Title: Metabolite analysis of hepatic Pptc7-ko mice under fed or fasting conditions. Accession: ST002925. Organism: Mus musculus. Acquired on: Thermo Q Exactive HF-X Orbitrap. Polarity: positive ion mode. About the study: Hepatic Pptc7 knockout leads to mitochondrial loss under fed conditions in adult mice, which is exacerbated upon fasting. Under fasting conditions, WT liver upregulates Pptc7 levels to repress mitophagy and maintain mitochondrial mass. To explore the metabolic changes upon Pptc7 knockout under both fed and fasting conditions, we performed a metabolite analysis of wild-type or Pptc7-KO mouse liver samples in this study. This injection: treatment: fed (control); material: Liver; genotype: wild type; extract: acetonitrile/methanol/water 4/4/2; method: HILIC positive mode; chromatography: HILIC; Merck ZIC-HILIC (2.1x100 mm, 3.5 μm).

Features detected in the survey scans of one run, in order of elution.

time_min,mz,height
10.82,244.075,4.8e5
10.83,319.149,3.6e6
10.83,261.101,4.9e5
10.83,310.132,3.4e5
10.84,386.217,1.2e6
10.84,347.156,1.0e6
10.84,874.145,8.2e5
10.84,766.516,7.4e5
10.84,251.123,6.8e5
10.84,713.130,4.6e5
10.84,87.056,4.6e5
10.85,360.201,2.2e6
10.85,380.154,1.3e6
10.85,567.062,1.1e6
10.85,699.115,9.0e5
10.85,611.026,7.4e5
10.85,605.017,5.5e5
10.85,278.123,5.4e5
10.85,576.073,4.3e5
10.85,274.971,4.0e5
10.85,971.063,3.7e5
10.85,729.044,3.4e5
10.85,214.107,3.3e5
10.86,227.066,4.2e5
10.87,642.094,1.4e6
10.87,261.126,9.7e5
10.87,270.064,7.9e5
10.87,292.982,4.7e5
10.87,480.041,3.1e5
10.88,187.107,3.5e6
10.88,552.062,3.1e6
10.88,426.991,2.0e6
10.88,149.057,1.3e6
10.88,247.128,1.2e6
10.88,700.098,9.0e5
10.88,80.050,8.7e5
10.88,131.034,7.1e5
10.88,150.076,6.9e5
10.88,307.032,5.1e5
10.88,341.145,3.7e5
10.89,117.066,2.6e6
10.89,85.048,2.1e6
10.89,175.082,1.3e6
10.89,144.102,1.2e6
10.89,810.505,9.6e5
10.89,85.029,8.6e5
10.89,487.116,6.8e5
10.89,672.104,5.9e5
10.89,315.129,5.6e5
10.89,226.037,5.5e5
10.89,147.620,4.9e5
10.89,148.503,4.8e5
10.89,172.060,4.5e5
10.89,324.058,3.8e5
10.89,426.099,3.5e5
10.90,328.139,1.1e6
10.90,289.175,8.5e5
10.90,231.097,5.5e5
10.90,538.046,5.2e5
10.90,304.161,4.0e5
10.90,415.211,3.8e5
10.91,291.154,1.4e6
10.91,172.071,1.0e6
10.91,154.134,7.9e5
10.91,260.160,7.4e5
10.91,74.024,5.9e5
10.91,272.079,5.2e5
10.91,256.092,4.4e5
10.92,198.123,3.6e6
10.92,234.087,3.4e6
10.92,88.040,2.8e6
10.92,542.068,2.7e6
10.92,524.057,1.1e6
10.92,564.050,1.1e6
10.92,724.082,8.2e5
10.92,428.036,6.9e5
10.92,99.056,3.8e5
10.92,379.152,3.4e5
10.92,462.091,3.1e5
10.93,257.089,3.9e6
10.93,374.129,3.0e6
10.93,332.561,2.7e6
10.93,379.084,9.3e5
10.93,702.071,3.9e5
10.93,132.065,3.9e5
10.93,683.089,3.2e5
10.94,189.087,1.9e6
10.94,76.076,1.1e6
10.94,112.112,7.8e5
10.94,428.204,4.4e5
10.94,379.127,3.7e5
10.95,276.119,2.5e6
10.95,214.118,3.6e5
10.96,298.096,2.5e6
10.96,260.053,1.2e6
10.96,274.273,9.1e5
10.96,637.135,5.1e5
10.96,160.108,2.5e6
10.96,157.061,2.0e6
10.96,559.157,1.2e6
